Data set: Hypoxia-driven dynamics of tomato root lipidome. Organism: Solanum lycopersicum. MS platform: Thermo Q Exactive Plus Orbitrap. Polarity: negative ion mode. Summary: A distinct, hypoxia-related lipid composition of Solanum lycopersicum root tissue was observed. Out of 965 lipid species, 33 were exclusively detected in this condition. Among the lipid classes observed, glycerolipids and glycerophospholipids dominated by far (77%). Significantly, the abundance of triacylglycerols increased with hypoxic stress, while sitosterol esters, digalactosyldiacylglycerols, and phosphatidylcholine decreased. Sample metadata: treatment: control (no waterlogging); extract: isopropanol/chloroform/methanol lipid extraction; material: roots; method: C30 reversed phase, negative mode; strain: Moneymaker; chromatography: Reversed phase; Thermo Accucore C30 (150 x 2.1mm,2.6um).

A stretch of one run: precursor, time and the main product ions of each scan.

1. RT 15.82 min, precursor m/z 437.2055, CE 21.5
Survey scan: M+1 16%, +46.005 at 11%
M/Z | Abundance
62.0354 | 0.031
68.9942 | 0.109
94.9813 | 0.033
112.9842 | 1.000
347.0784 | 0.046
356.6512 | 0.037

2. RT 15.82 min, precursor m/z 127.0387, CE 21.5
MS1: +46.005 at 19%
M/Z | Abundance
65.9282 | 0.101
69.0053 | 0.114
69.9985 | 1.000
70.0028 | 0.269
83.0487 | 0.377
127.0387 | 0.348

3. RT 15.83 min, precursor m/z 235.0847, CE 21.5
M/Z | Abundance
59.9472 | 0.177
87.9241 | 0.246
90.9320 | 0.657
102.9320 | 0.242
103.9186 | 0.225
106.9272 | 0.262
128.9842 | 0.257
145.0159 | 1.000
146.9588 | 0.562
151.8239 | 0.224
173.0108 | 0.297
202.9393 | 0.294
203.9400 | 0.191
222.2314 | 0.233

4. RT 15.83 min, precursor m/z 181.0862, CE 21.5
M/Z | Abundance
54.0542 | 0.043
74.9648 | 0.042
86.9850 | 0.112
88.0689 | 0.044
112.9843 | 0.324
119.0502 | 0.044
136.8714 | 0.077
136.9823 | 1.000
137.0599 | 0.124
137.0960 | 0.058
139.0751 | 0.144
150.0002 | 0.052
160.0092 | 0.047
164.8880 | 0.181
181.0862 | 0.465

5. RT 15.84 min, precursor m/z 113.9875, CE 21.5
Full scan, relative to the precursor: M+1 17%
M/Z | Abundance
59.0486 | 0.033
68.9942 | 1.000
69.9976 | 0.843
97.9297 | 0.107
113.9876 | 0.172

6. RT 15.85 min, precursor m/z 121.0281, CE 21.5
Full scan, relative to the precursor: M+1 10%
M/Z | Abundance
70.9730 | 0.096
80.0282 | 0.024
94.0284 | 0.062
112.8927 | 0.020
121.0281 | 1.000

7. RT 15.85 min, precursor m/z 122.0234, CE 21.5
M/Z | Abundance
68.6584 | 0.047
70.2565 | 0.435
94.0282 | 0.426
107.8005 | 0.057
122.0234 | 1.000

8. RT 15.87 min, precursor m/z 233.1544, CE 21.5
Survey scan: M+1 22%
M/Z | Abundance
54.0572 | 0.009
83.0484 | 0.009
110.1291 | 0.008
159.0654 | 0.017
176.9409 | 0.012
188.9411 | 0.021
200.9397 | 0.009
201.9402 | 0.009
221.8679 | 0.008
233.1539 | 1.000

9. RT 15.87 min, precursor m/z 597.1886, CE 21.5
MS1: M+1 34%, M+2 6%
M/Z | Abundance
100.9320 | 0.139
112.9843 | 0.120
115.9193 | 0.456
158.9744 | 1.000

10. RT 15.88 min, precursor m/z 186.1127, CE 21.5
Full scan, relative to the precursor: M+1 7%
M/Z | Abundance
52.9573 | 0.019
97.0638 | 0.024
125.0958 | 0.623
139.8878 | 0.035
141.9038 | 0.041
142.0946 | 0.021
142.8968 | 0.097
158.8920 | 0.127
186.1126 | 1.000

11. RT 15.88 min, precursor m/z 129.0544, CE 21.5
M/Z | Abundance
84.9837 | 0.317
85.0279 | 1.000
99.9244 | 0.496
101.0228 | 0.394
129.0544 | 0.731

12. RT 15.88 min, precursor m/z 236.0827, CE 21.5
M/Z | Abundance
56.9939 | 0.074
91.0713 | 0.076
91.9300 | 0.306
103.9187 | 0.220
107.9251 | 0.168
124.1622 | 0.079
126.8408 | 0.094
133.9771 | 0.095
145.9306 | 0.103
174.0087 | 0.119
176.0242 | 0.772
178.0401 | 1.000
190.9262 | 0.104
203.9408 | 0.143
204.9393 | 0.123
236.0829 | 0.307
